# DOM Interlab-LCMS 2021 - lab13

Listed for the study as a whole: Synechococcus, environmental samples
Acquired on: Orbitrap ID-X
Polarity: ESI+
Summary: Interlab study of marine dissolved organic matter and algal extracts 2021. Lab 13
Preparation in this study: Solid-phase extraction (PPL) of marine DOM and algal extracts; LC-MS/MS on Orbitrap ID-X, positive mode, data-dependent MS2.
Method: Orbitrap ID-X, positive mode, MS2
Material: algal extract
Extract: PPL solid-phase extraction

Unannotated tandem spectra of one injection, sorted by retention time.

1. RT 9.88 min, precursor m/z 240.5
intense at m/z 240.5.
moderate at m/z 173.5; 180.3; 227.4; 163.3; 57.1; 240.4; 95.2; 235.9; 135.3; 93.2; 240.4; 121.2; 191.3; 122.6; 95.1; 111.5; 226.9; 110.1; 77.0.

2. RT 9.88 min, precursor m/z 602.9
intense at m/z 351.6; 387.6; 277.5.
moderate at m/z 352.6; 388.6; 259.5; 313.5; 173.5; 133.2; 173.5; 241.4; 147.3; 405.6; 602.9; 149.3; 95.2; 369.6.

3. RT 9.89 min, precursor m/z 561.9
intense at m/z 561.9.
moderate at m/z 173.5; 173.5; 561.9.
faint at m/z 137.2; 293.5; 561.8; 133.2; 475.3; 183.0; 199.4; 81.4; 109.3; 84.4; 76.3.

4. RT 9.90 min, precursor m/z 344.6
intense at m/z 241.5.
moderate at m/z 240.5; 344.6; 173.5; 100.2; 209.1; 344.6; 125.2; 174.3; 281.1; 89.1; 123.2; 81.2; 157.3; 97.2; 133.2; 326.6; 327.6.
faint at m/z 315.3; 245.2.

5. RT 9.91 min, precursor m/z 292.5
intense at m/z 292.5.
moderate at m/z 183.3; 173.5; 99.1; 109.2; 173.5; 165.3; 81.2; 251.3; 137.2; 211.3; 292.6; 229.3; 123.2; 151.3.
faint at m/z 95.2; 275.5; 278.2; 280.3; 116.9; 161.8; 61.9.

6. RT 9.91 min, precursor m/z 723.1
intense at m/z 363.6; 235.4; 217.4.
moderate at m/z 327.6; 364.6; 381.6; 345.6; 173.5; 309.5; 95.2; 236.4; 218.4; 151.3; 271.5; 135.3; 328.6.
faint at m/z 91.1; 85.1; 127.2.

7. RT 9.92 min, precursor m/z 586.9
intense at m/z 325.6; 551.8; 173.5.
moderate at m/z 251.4; 141.2; 552.8; 326.6; 243.4; 81.2; 95.2; 109.2; 137.2; 546.5; 104.8; 296.8; 81.7; 434.2; 527.6; 125.2; 205.8; 173.5; 347.3.

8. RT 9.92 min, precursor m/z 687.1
intense at m/z 327.6.
moderate at m/z 328.6; 271.5; 345.6; 313.6; 173.5; 217.4.
faint at m/z 497.9; 235.4.

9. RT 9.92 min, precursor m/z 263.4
intense at m/z 263.4; 193.2.
moderate at m/z 173.5; 263.4; 173.5; 246.5; 177.3; 263.5; 263.5; 173.5; 149.2; 165.2; 121.2; 217.3; 236.1; 109.2.
faint at m/z 56.0; 67.8; 162.8; 57.2; 85.9; 84.1.

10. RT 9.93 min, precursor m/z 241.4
intense at m/z 227.4; 163.3; 135.3.
moderate at m/z 95.2; 145.2; 93.2; 107.2; 81.2; 181.3; 121.2; 55.1; 79.1; 200.4; 173.5; 173.5; 119.2.
faint at m/z 132.1; 160.1; 150.1; 178.2; 173.2.

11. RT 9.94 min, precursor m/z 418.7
intense at m/z 136.2; 418.7.
moderate at m/z 418.7.
faint at m/z 137.2; 251.4; 201.3; 150.3.

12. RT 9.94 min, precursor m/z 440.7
intense at m/z 305.5; 440.7; 173.5.
moderate at m/z 306.5; 115.2; 211.3; 239.4.
faint at m/z 173.3; 86.1; 102.2; 68.5; 83.4; 105.7.
